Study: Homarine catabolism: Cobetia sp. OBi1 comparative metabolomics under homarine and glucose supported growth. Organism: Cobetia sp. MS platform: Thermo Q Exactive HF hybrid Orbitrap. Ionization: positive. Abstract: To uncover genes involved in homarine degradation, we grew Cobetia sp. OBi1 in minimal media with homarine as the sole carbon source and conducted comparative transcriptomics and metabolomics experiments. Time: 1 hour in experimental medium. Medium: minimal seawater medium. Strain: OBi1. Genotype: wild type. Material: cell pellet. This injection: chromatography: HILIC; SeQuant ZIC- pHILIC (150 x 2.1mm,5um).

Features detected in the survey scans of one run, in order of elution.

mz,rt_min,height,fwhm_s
257.933,17.59,7.9e4,13
262.888,17.59,3.5e4,13
284.870,17.59,1.9e4,14
274.959,17.59,1.4e4,13
236.899,17.68,8.3e3,83
536.165,17.68,7.7e3,44
259.951,17.69,7.9e3,63
129.957,17.75,8.1e3,25
224.946,17.80,7.9e3,71
290.975,17.82,1.1e4,138
222.950,17.83,1.7e4,118
274.936,17.83,8.2e3,85
198.008,17.85,9.4e3,64
226.904,17.85,9.2e3,142
200.968,17.87,3.6e4,149
209.013,17.87,2.3e4,244
166.966,17.91,1.3e4,140
397.974,17.91,8.0e3,30
114.055,17.94,7.7e3,51
208.934,17.98,4.8e4,126
164.971,17.98,3.1e4,156
159.077,17.98,1.9e4,5
210.930,17.98,1.9e4,120
202.964,17.98,1.6e4,135
210.029,17.98,1.3e4,140
216.979,17.98,1.2e4,150
214.984,17.99,2.8e4,154
231.069,18.05,2.7e4,24
183.010,18.05,1.6e4,201
251.135,18.05,1.3e4,31
178.058,18.05,8.1e3,39
191.077,18.08,7.9e4,24
193.002,18.08,7.1e4,244
224.908,18.08,1.3e4,117
224.100,18.08,8.4e3,11
268.993,18.10,8.3e3,67
149.117,18.12,9.1e3,94
297.041,18.14,9.1e3,21
122.946,18.14,7.8e3,62
209.075,18.15,2.1e4,24
